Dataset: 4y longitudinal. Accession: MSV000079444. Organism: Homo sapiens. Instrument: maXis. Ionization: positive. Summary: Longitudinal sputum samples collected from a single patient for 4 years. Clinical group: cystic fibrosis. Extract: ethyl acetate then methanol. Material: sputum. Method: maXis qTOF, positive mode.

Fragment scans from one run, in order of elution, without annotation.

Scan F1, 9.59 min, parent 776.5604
strong (>30%): 184.0745
medium (5-30%): 185.0806 226.9583 361.2758 363.2787 387.2930 390.3011 773.5328 773.6381 774.5343

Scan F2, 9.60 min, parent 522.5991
strong (>30%): 522.6023
medium (5-30%): 245.9072 265.1090 270.3235 324.8782 405.9261 455.3064 480.5131 481.2898 487.3979

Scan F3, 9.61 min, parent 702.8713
strong (>30%): 184.0757 226.9542
medium (5-30%): 161.1365 226.9203 294.9348 311.2599 362.9284 468.8775 502.8795 563.5453

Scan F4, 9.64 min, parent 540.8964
strong (>30%): 135.0035 151.0770 179.0663 200.9537 202.9600 226.9473 270.9837 337.2074 378.9084 409.2207

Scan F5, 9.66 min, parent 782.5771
strong (>30%): 184.0737 782.5733
medium (5-30%): 207.9964 226.9563 249.1637 360.8740 361.2750 446.3786 466.8672 723.5069

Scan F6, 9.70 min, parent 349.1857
strong (>30%): 349.1871
medium (5-30%): 150.1269 177.7876 232.1425 236.2419 256.1802 264.2607
weak (<5%): 294.9726

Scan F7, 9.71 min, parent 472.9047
strong (>30%): 200.9526
medium (5-30%): 129.9879 132.9819 135.0035 158.9674 197.9809 270.9803 330.8928 470.3899 471.3763

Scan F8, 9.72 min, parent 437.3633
strong (>30%): 151.1519 166.0569 185.8920 223.9113 240.9237 327.1637 371.1644 372.1708 434.6620 435.2722

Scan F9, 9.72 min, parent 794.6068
strong (>30%): 184.0740 185.0739 794.6110
medium (5-30%): 130.1604 606.5565 666.4839 736.5249 737.5541 791.5740 792.5789

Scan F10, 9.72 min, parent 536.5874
strong (>30%): 536.5868
medium (5-30%): 109.0987 129.9864 133.0898 140.9539 265.9587 282.0967 299.0680 534.2789 534.5549

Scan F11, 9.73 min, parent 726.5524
strong (>30%): 226.9517 361.2777 585.5234 586.5361 667.4940
medium (5-30%): 164.0104 337.2726 362.2794 589.5921 666.4892

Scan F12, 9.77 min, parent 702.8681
strong (>30%): 184.0741 226.9529
medium (5-30%): 158.9656 185.0793 279.2726 294.9374 337.2760 338.2787 362.9261 430.9854

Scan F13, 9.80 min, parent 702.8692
strong (>30%): 158.9630 184.0748 226.9535 337.2768 338.2811 362.9304
medium (5-30%): 95.0869 121.1051 185.0804 433.3043

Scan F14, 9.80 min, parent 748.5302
strong (>30%): 184.0727 748.5282
medium (5-30%): 226.9537 361.2785 585.5358 607.5063 607.5664 705.4923 706.4916 746.4951

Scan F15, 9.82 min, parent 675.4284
strong (>30%): 675.4290
medium (5-30%): 184.0737 200.9547 226.9518 265.9637
weak (<5%): 266.9658 268.9498 270.9804 312.2696 336.9351

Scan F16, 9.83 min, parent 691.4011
strong (>30%): 691.3994
medium (5-30%): 121.0898 174.9384 184.0745 200.9582 226.9537 282.9565 354.8990 491.3339 509.8119

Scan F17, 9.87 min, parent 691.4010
strong (>30%): 135.0555 185.0761 197.9753 226.9528 362.9278 627.4789 691.4073
medium (5-30%): 158.9695 418.8831 421.1958

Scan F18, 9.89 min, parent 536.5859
strong (>30%): 536.5858
medium (5-30%): 124.0444 129.9864 179.1169 197.9762 226.9551 249.1543 304.2043 331.0557 353.2437

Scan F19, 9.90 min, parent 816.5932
strong (>30%): 184.0742 207.9970
medium (5-30%): 200.9548 430.9178 474.3839 577.7881 690.7251 757.5042 814.6384 816.6021

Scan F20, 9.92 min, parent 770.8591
strong (>30%): 184.0752 226.9531 362.9302
medium (5-30%): 158.9643 164.0121 185.0807 430.9189 709.5203 729.4850 768.5953

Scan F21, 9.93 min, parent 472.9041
strong (>30%): 135.0034 200.9562 471.3272
medium (5-30%): 129.9902 158.9697 184.8893 226.9593 293.1672 311.2213 401.2642

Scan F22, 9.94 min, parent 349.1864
strong (>30%): 123.0423 230.0550 349.1838
medium (5-30%): 333.1484 347.2249

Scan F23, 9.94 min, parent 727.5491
strong (>30%): 151.1562 184.0762 226.9523 337.2755 339.2956 585.5250 586.5255 589.5532 666.4908 681.4825

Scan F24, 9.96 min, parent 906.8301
strong (>30%): 184.0735 222.1251 226.9497 362.9294 430.9203 498.9008 556.8932 566.8979 836.6696 842.6149

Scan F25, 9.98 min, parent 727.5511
strong (>30%): 337.2762 585.5324
medium (5-30%): 226.9609 305.2778 307.3049 338.2806 339.2958 390.2827 586.5356 666.4965

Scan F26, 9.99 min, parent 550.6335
strong (>30%): 550.6307
medium (5-30%): 150.1342 207.9980 226.9473 276.9503 350.0454 379.2533 391.8202 461.2808 548.6347

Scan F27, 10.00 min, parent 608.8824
strong (>30%): 200.9528 226.9534 336.9258
medium (5-30%): 90.9715 150.1318 282.2906 390.8627 447.8262 520.5674 588.7998

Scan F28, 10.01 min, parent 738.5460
strong (>30%): 146.9856 226.9547 265.9684 270.9739 362.2862 378.2842 422.2585 597.5148 695.5036 735.6409

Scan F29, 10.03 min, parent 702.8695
strong (>30%): 226.9521 337.2783 338.2754
medium (5-30%): 184.0762 242.9281 294.9433 362.9367 364.2605 430.9216 559.4967

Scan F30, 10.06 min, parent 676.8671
strong (>30%): 184.0748 185.0761 200.9570 202.9543 226.9548 270.9815 329.2477 336.9312
medium (5-30%): 123.0423 158.9636
